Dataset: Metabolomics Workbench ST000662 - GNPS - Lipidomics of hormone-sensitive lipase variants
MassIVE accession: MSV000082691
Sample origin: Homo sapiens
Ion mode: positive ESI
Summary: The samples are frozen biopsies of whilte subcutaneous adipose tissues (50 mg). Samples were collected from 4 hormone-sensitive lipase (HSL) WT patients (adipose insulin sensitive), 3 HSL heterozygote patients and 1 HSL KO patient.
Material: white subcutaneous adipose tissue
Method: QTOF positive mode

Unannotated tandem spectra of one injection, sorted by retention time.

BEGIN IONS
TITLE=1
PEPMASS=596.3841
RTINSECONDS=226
102.130 2
143.084 2
147.116 2
209.134 2
261.168 2
377.241 2
402.196 3
409.269 2
459.014 4
504.331 4
561.426 3
578.367 4
579.494 2
596.386 100
END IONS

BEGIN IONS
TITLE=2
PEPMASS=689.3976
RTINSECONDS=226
116.969 6
195.036 100
616.184 4
631.187 5
689.397 59
END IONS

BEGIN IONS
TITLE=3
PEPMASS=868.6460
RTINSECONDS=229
99.080 1
117.091 1
175.135 3
233.176 2
367.276 2
465.351 2
483.350 2
616.184 3
674.211 2
675.204 3
683.529 2
850.565 2
860.130 1
868.648 100
END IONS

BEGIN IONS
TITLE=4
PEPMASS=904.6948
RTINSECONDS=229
133.086 1
177.112 1
265.251 1
341.340 1
603.536 9
604.522 1
604.544 2
605.549 14
607.557 1
644.533 2
843.644 1
887.665 7
887.805 1
904.693 100
END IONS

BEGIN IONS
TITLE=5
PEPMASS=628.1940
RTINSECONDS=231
207.031 7
223.064 24
267.000 23
281.053 19
297.081 9
341.017 15
355.070 77
371.102 100
429.087 14
439.347 8
445.123 28
446.969 7
593.166 6
628.197 58
END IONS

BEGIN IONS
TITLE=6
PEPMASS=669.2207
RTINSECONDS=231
59.063 9
440.985 8
441.982 8
557.152 5
616.177 100
618.004 24
625.151 19
633.174 25
635.012 11
651.181 7
652.159 7
669.213 31
END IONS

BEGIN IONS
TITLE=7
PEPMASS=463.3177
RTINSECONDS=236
151.076 5
166.087 9
203.106 7
418.374 5
428.363 18
445.387 100
463.319 51
END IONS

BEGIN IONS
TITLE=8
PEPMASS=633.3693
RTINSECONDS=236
195.036 22
498.149 40
555.145 14
556.154 13
557.164 8
560.151 14
571.179 49
573.158 8
615.168 16
616.175 100
618.152 5
633.371 4
END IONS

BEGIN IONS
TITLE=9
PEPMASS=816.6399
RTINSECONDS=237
184.073 20
341.346 2
498.138 2
623.192 2
631.491 2
657.503 3
676.446 2
780.526 2
798.548 8
798.577 3
799.553 2
799.599 3
799.625 6
816.642 100
END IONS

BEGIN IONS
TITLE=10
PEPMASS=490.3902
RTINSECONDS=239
83.087 6
100.114 85
204.981 6
317.109 8
318.109 10
391.283 4
490.390 100
END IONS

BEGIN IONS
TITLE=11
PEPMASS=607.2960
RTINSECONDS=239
217.018 54
413.266 100
607.294 45
END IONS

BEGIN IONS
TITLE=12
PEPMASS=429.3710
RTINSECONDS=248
59.064 46
116.969 4
149.098 3
163.111 3
165.091 45
177.091 7
191.108 5
193.021 3
195.037 10
205.122 7
235.065 4
235.181 18
371.054 14
429.369 100
END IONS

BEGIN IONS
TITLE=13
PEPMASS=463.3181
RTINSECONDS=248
151.075 6
165.091 5
166.087 10
203.107 8
204.110 5
428.362 18
445.387 100
463.317 17
END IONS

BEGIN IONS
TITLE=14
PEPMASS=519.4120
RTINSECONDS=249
59.063 18
177.053 19
347.291 8
459.352 10
461.351 4
501.355 100
519.419 34
END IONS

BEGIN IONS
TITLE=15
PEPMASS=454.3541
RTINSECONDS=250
59.064 18
101.061 7
137.068 7
149.022 7
175.079 9
301.139 10
352.260 11
396.302 70
413.266 100
436.392 6
437.369 6
454.356 66
END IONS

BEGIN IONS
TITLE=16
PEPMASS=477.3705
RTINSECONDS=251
59.064 54
195.037 8
203.107 7
335.280 3
417.281 7
417.337 5
459.341 7
459.370 5
477.366 100
END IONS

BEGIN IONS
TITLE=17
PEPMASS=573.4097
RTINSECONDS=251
59.064 14
59.088 2
116.969 3
165.091 3
195.037 14
413.271 3
425.223 5
443.359 2
513.217 3
531.255 3
555.447 8
556.434 4
565.422 4
573.415 100
END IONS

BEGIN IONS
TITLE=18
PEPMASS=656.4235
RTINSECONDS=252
116.968 9
166.086 4
195.036 100
427.357 6
444.383 79
462.395 93
615.181 5
616.177 5
638.159 8
656.424 67
END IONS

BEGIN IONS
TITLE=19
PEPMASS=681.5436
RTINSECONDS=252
59.064 8
195.037 3
384.247 2
486.371 4
487.368 3
492.382 5
552.328 3
587.380 2
621.192 12
621.268 4
622.052 3
622.182 5
664.454 6
681.538 100
END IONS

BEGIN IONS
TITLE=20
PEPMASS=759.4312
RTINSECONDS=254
116.968 7
184.073 5
195.036 100
565.406 6
741.563 17
759.434 82
END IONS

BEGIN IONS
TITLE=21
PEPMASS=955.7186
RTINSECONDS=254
175.132 2
233.175 2
407.300 1
587.384 2
616.179 13
617.179 21
618.170 1
732.549 2
848.636 2
895.508 2
947.199 2
952.670 1
953.195 1
955.710 100
END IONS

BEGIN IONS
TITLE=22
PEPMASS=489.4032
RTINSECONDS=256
59.064 13
193.051 4
195.035 10
237.086 4
295.208 5
317.110 4
403.321 5
429.094 4
429.269 6
429.336 19
429.373 5
454.358 4
471.386 14
489.402 100
END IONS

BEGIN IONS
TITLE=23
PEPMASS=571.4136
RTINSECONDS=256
148.889 5
232.983 38
250.996 4
377.273 17
413.263 5
433.310 10
479.348 3
498.149 12
511.128 4
511.217 7
553.454 4
556.155 4
569.502 6
571.411 100
END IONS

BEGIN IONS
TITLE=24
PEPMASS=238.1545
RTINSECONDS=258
84.082 17
88.938 7
116.968 100
117.972 48
134.978 11
135.984 8
154.059 8
165.127 8
195.036 34
196.039 76
196.109 9
196.143 14
221.153 11
238.155 54
END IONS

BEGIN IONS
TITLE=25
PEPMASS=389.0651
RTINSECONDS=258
116.968 33
134.978 5
195.036 100
371.054 19
389.066 7
END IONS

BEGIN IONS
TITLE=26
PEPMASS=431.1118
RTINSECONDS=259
116.969 23
195.036 81
237.083 100
431.115 8
END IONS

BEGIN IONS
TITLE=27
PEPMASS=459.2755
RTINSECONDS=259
153.055 4
177.129 4
295.205 17
377.273 100
403.264 23
417.337 9
417.346 7
418.294 9
459.276 77
END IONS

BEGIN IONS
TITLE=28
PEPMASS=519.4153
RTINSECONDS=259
59.063 34
177.053 15
195.035 4
199.178 3
347.294 11
443.347 3
459.276 22
459.347 7
461.367 9
501.355 65
519.419 100
END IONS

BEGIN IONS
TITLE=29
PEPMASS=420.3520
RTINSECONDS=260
57.074 17
71.090 46
85.103 28
127.146 29
128.151 15
149.024 100
150.026 41
276.167 39
294.184 14
325.041 20
367.332 16
385.346 17
402.344 14
420.354 69
END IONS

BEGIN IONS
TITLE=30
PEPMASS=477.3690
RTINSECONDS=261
59.064 94
376.291 19
389.339 4
394.213 6
394.287 7
436.308 41
436.335 7
459.329 4
460.331 6
477.366 100
END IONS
